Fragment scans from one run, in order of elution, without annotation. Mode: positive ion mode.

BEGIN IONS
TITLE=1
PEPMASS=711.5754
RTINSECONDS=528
367.281 100
379.281 17
368.287 17
353.266 9
306.276 3
380.288 3
369.289 2
END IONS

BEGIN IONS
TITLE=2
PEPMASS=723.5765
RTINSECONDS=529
379.283 100
367.282 62
380.283 18
368.287 16
720.495 7
707.539 5
END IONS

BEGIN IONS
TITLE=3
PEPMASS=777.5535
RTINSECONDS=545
421.293 100
615.498 27
422.296 21
381.297 10
616.497 9
337.272 4
617.503 3
597.484 3
423.301 2
777.558 2
261.221 2
END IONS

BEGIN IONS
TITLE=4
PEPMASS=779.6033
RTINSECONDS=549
421.292 100
422.295 28
381.297 14
423.300 4
382.303 4
615.500 2
END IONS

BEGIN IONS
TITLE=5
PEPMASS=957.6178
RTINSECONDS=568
337.274 100
353.270 47
615.498 44
279.232 32
338.275 24
616.502 24
954.593 19
953.583 17
354.274 13
777.554 13
955.594 11
261.222 10
759.540 7
633.508 7
263.239 7
113.093 6
423.279 6
335.267 6
617.508 6
597.491 6
280.236 5
97.099 4
778.557 4
339.277 4
687.516 4
355.274 4
317.244 4
659.589 4
END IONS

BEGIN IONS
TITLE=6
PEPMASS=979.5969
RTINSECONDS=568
979.598 100
423.310 4
424.311 3
683.369 3
310.309 2
684.371 2
END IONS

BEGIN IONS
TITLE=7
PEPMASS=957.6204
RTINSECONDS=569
337.272 100
353.268 60
615.500 40
279.230 21
338.279 20
953.581 19
954.585 19
955.598 18
616.506 16
261.221 15
354.274 12
777.554 11
335.259 9
759.540 6
741.524 5
263.229 5
481.319 5
778.557 5
479.302 5
227.128 4
760.538 4
617.501 4
243.209 4
280.240 4
634.525 4
697.344 4
633.509 4
559.520 4
END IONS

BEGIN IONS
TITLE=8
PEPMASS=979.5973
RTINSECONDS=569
979.598 100
683.367 6
423.313 4
353.269 3
338.275 2
424.315 2
END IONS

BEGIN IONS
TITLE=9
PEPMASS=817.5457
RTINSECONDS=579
817.547 100
184.071 24
537.304 7
599.431 4
521.336 3
521.307 2
600.432 2
END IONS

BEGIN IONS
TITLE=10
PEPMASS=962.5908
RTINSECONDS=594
962.591 100
681.347 6
683.363 4
682.355 2
799.538 2
684.359 1
END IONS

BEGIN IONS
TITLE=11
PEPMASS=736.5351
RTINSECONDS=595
736.534 100
306.280 2
452.345 1
465.319 1
451.340 1
END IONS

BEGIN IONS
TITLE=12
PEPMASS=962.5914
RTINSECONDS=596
962.595 100
659.602 12
683.364 8
681.350 8
603.532 6
660.600 6
451.341 5
452.344 4
309.290 4
END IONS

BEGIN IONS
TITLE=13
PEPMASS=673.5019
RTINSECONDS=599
673.503 100
671.489 12
337.233 11
393.259 5
184.071 4
338.240 2
END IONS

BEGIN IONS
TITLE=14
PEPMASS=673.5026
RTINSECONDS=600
673.502 100
337.232 11
671.483 8
184.073 6
393.265 5
477.352 2
451.340 1
670.466 1
338.238 1
335.222 1
END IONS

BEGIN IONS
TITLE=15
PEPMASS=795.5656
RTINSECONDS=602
184.072 100
337.273 68
353.269 25
279.230 22
615.497 20
338.276 16
616.500 13
792.533 7
335.257 7
613.481 5
185.076 5
354.271 5
477.357 5
147.114 5
95.084 5
280.234 4
479.295 4
451.342 4
END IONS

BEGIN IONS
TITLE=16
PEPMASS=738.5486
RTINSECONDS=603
738.549 100
304.263 3
308.293 2
306.279 1
576.496 1
END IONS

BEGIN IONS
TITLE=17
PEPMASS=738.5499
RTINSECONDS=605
738.550 100
738.419 1
END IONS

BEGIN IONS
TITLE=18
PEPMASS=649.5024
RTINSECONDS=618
649.502 100
647.486 18
337.237 12
393.263 9
338.240 6
646.470 4
391.249 3
479.363 3
END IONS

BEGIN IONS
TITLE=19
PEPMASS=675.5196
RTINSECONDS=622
675.518 100
673.501 76
337.238 10
184.073 8
672.496 7
393.251 5
479.373 5
END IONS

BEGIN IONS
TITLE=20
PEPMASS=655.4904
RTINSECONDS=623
655.492 100
493.350 7
319.224 6
355.279 3
339.292 3
375.246 3
653.456 3
END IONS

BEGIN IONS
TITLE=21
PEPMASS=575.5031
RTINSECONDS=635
575.504 100
310.307 18
263.233 18
296.257 15
282.281 13
573.492 12
81.070 10
109.099 9
95.085 9
123.116 9
97.100 8
239.236 7
147.115 7
135.114 6
327.336 6
163.146 6
313.275 6
137.128 5
245.223 5
119.081 5
END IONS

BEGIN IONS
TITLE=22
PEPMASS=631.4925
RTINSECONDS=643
631.492 100
629.482 22
319.225 6
313.283 6
317.213 4
375.253 4
END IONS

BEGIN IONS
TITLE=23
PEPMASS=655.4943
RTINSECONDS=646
655.493 100
375.253 4
339.290 4
653.436 4
END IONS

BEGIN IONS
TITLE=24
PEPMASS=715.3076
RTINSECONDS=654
547.397 100
548.400 35
437.360 7
243.159 6
713.508 6
195.088 6
549.410 5
712.487 5
END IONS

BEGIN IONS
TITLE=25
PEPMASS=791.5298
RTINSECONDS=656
791.527 100
535.287 12
511.288 10
789.548 10
615.501 6
337.273 3
536.292 3
END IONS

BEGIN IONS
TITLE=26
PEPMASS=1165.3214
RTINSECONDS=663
1165.318 100
309.278 61
227.201 20
310.281 12
1162.834 7
1163.345 5
END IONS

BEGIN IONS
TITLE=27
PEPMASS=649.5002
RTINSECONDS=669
649.502 100
647.487 71
295.222 9
355.280 7
561.451 6
559.441 6
421.289 5
293.210 4
321.242 4
562.455 4
323.253 3
327.253 3
419.278 3
265.176 3
537.455 3
560.438 3
356.277 2
END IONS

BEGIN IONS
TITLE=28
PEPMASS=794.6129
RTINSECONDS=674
794.612 100
793.550 1
794.481 1
END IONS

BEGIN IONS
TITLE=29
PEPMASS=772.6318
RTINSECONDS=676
592.567 100
593.569 43
610.579 33
282.280 21
549.411 18
611.575 16
594.576 13
574.556 9
264.269 8
328.317 8
300.289 7
439.375 6
283.277 5
575.563 5
247.241 4
121.101 3
275.241 3
601.525 3
END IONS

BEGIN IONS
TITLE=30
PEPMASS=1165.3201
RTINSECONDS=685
1165.319 100
309.278 38
227.201 8
1162.330 5
310.279 4
1162.839 3
1163.347 3
END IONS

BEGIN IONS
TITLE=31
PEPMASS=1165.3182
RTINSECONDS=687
1165.320 100
309.279 26
310.280 7
227.201 7
1162.841 4
311.285 3
END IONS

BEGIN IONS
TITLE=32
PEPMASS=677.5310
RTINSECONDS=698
677.535 100
675.518 76
293.205 9
321.241 9
587.472 6
419.272 6
377.265 4
355.284 3
589.478 3
397.294 3
END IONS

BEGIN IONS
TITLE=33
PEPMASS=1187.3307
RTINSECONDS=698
1187.328 100
309.277 18
1184.780 9
1184.455 8
227.199 7
1185.455 7
1185.124 6
1183.785 5
1183.451 4
1184.119 4
310.282 4
1131.075 3
END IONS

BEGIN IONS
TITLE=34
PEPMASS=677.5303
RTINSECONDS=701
677.533 100
675.517 33
589.480 12
421.293 7
355.287 6
383.315 5
323.258 5
311.258 5
321.239 4
295.224 4
590.478 4
293.210 3
END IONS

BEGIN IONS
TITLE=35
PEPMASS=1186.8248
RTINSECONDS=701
1186.830 100
309.276 46
1183.787 15
1184.793 13
310.285 12
1185.132 11
1184.467 11
1183.461 10
1184.097 8
END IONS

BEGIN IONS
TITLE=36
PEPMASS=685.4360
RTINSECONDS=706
685.434 100
683.433 1
END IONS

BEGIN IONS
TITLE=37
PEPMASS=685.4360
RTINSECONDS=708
685.436 100
END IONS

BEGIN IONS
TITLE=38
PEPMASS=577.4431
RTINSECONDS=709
577.445 100
467.409 16
299.224 14
383.311 7
489.386 7
355.285 6
155.138 5
468.419 5
384.318 4
239.241 4
271.188 4
574.506 4
321.199 4
293.175 4
END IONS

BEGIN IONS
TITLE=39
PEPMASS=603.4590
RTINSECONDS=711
603.460 100
299.219 16
493.426 11
494.425 7
409.332 6
601.533 5
155.145 5
515.397 5
321.205 3
END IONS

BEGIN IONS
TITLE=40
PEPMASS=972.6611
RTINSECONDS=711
972.660 100
309.275 11
970.997 5
307.260 3
END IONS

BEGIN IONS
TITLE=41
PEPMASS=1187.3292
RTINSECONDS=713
1187.333 100
309.277 17
1185.119 11
1184.792 8
1183.775 7
1184.121 6
1185.789 5
1183.440 5
1184.433 4
1169.112 4
310.285 3
227.201 3
1185.297 3
END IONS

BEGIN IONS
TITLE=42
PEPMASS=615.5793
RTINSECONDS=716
615.581 100
613.434 2
559.524 1
215.998 1
END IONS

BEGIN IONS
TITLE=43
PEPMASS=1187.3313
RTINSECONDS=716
1187.332 100
309.277 12
1184.445 10
1184.795 8
1183.776 8
1185.118 5
1185.807 5
1183.448 5
227.200 4
1184.123 4
310.281 3
1185.453 3
1139.408 2
END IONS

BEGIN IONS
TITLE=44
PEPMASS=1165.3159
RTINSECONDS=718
1165.318 100
309.279 12
310.277 3
227.199 3
1162.835 2
1163.343 2
1163.800 2
613.424 1
1163.106 1
1110.752 1
END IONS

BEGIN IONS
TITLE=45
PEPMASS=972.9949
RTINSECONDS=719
972.994 100
309.278 14
310.279 4
307.260 3
970.708 3
END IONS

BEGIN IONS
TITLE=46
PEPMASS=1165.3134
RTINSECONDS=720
1165.318 100
309.278 16
227.201 4
310.281 4
1162.858 3
1162.329 2
265.253 2
1161.788 2
1162.794 2
1163.111 1
1163.311 1
1109.742 1
311.291 1
END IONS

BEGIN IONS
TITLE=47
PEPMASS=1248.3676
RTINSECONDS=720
1248.372 100
1244.878 12
1245.376 11
1165.319 11
309.277 7
1246.374 7
1245.871 7
307.263 6
1165.819 6
1166.319 5
308.264 4
1164.812 3
310.282 3
1199.472 2
END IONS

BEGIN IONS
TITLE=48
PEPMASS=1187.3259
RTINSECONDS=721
1187.332 100
309.277 12
1184.794 10
1184.453 8
1183.786 6
1185.128 4
1185.453 4
1183.451 4
227.201 3
1183.117 3
1132.761 3
1184.136 2
265.255 2
END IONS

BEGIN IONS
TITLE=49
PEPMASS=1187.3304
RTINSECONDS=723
1187.333 100
309.279 13
1184.788 10
1183.785 6
1184.460 5
1185.465 5
1185.128 5
1184.112 5
1183.445 4
1185.829 4
1139.413 3
1184.356 3
1140.765 3
1185.773 3
1125.075 2
227.199 2
310.284 2
END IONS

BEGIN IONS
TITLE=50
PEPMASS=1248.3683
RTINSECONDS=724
1248.369 100
1245.378 10
309.279 10
1245.886 8
1164.821 7
1165.318 6
1244.857 5
1165.824 4
307.262 4
1246.355 3
310.280 3
1166.327 3
263.237 2
END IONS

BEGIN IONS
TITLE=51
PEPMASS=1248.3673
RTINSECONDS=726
1248.367 100
309.276 8
1245.392 8
307.263 6
1244.871 5
1164.805 5
1245.875 5
1165.309 4
1246.372 4
1165.839 3
1166.320 3
1199.473 3
1244.375 2
310.283 2
END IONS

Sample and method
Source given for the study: food metagenome
Instrument: maXis
Sample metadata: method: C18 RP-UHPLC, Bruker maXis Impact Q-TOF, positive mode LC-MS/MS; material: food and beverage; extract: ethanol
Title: Global Foodomics dataset 3500
